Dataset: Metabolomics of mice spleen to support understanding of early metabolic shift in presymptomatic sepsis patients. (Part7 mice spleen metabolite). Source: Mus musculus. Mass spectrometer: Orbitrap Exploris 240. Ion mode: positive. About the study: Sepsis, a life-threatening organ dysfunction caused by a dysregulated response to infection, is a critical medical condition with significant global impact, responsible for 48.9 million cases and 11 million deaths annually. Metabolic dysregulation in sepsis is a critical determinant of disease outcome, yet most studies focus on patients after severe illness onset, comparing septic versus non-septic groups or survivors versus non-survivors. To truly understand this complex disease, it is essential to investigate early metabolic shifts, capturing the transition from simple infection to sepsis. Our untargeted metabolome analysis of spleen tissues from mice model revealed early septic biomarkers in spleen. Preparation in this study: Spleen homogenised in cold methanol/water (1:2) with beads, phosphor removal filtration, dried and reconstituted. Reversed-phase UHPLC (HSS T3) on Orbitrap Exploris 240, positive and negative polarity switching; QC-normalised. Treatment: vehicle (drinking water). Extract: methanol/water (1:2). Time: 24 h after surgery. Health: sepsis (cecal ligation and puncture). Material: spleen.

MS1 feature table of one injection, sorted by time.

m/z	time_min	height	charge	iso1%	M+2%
304.261	12.92	2.9e5	-	-	-
282.279	12.93	1.1e6	1	20	-
452.394	12.94	2.9e5	-	-	-
408.368	12.95	1.5e5	-	-	-
628.500	12.99	1.6e5	-	-	-
393.278	13.00	1.8e5	-	-	-
257.247	13.00	1.6e5	-	-	-
683.543	13.02	1.4e6	1	37	10
362.327	13.02	8.0e5	1	23	-
374.307	13.02	4.9e5	1	19	-
388.323	13.02	2.2e5	-	-	-
379.263	13.02	2.0e5	-	-	-
239.237	13.03	5.9e5	1	24	-
357.281	13.03	2.0e5	-	-	-
485.811	13.04	7.2e5	-	-	-
294.920	13.04	5.5e5	-	-	-
503.821	13.04	4.3e5	-	-	-
507.793	13.04	2.6e5	-	-	-
270.279	13.07	1.5e5	-	-	-
540.447	13.10	2.4e5	-	-	-
496.421	13.17	2.7e5	1	26	-
672.525	13.18	1.3e5	-	-	-
628.499	13.23	2.0e5	1	39	-
584.473	13.28	2.3e5	1	33	-
540.447	13.33	3.1e5	1	36	-
496.421	13.38	3.0e5	1	32	-
452.395	13.45	2.3e5	-	-	-
427.391	13.54	1.7e5	1	31	-
303.289	13.55	1.4e5	-	-	-
485.811	13.63	1.1e6	-	-	-
503.822	13.63	5.9e5	-	-	-
294.920	13.63	4.3e5	-	-	-
470.812	13.63	3.2e5	-	-	-
471.795	13.63	3.1e5	-	-	-
521.773	13.63	2.3e5	-	-	-
485.811	13.75	1.4e6	-	-	-
503.822	13.75	6.8e5	-	-	-
294.920	13.75	5.1e5	-	-	-
471.796	13.75	4.5e5	-	-	-
507.793	13.75	3.2e5	-	-	-
521.773	13.75	2.7e5	-	-	-
628.499	13.79	1.9e5	1	30	-
281.246	13.80	1.4e5	-	-	-
584.473	13.85	2.2e5	1	38	-
366.373	13.86	2.6e5	1	29	-
540.447	13.89	2.8e5	1	31	-
496.421	13.98	2.8e5	1	31	-
452.395	14.03	2.7e5	1	27	-
294.920	14.06	1.4e6	-	-	-
503.822	14.06	8.4e5	-	-	-
470.812	14.06	6.2e5	-	-	-
471.796	14.06	4.7e5	-	-	-
149.961	14.06	4.0e5	-	-	-
181.987	14.06	3.1e5	-	-	-
507.794	14.06	3.0e5	-	-	-
303.289	14.06	2.8e5	-	-	-
148.977	14.06	2.6e5	-	-	-
408.368	14.09	2.1e5	-	-	-
649.303	14.10	3.3e5	1	30	-
364.342	14.11	1.6e5	-	-	-
632.277	14.14	2.7e5	-	-	-
654.259	14.16	5.7e5	1	29	-
297.279	14.18	1.6e5	-	-	-
87.077	14.21	2.6e5	-	-	-
670.233	14.22	2.4e5	-	-	-
356.279	14.48	1.8e5	-	-	-
485.811	14.59	9.4e5	-	-	-
503.822	14.59	5.4e5	-	-	-
471.796	14.59	2.4e5	-	-	-
334.308	14.65	1.3e5	-	-	-
503.822	14.67	1.4e6	-	-	-
294.920	14.67	1.3e6	-	-	-
470.812	14.67	8.0e5	-	-	-
471.796	14.67	7.0e5	-	-	-
507.793	14.67	4.1e5	-	-	-
483.816	14.67	4.1e5	-	-	-
521.773	14.67	4.1e5	-	-	-
502.839	14.67	2.0e5	-	-	-
412.378	14.83	2.4e5	1	32	-
471.796	14.91	9.6e5	-	-	-
507.793	14.91	4.7e5	-	-	-
149.961	14.91	4.2e5	-	-	-
521.773	14.91	3.2e5	-	-	-
148.977	14.91	2.4e5	-	-	-
502.839	14.91	2.4e5	-	-	-
181.987	14.91	2.2e5	-	-	-
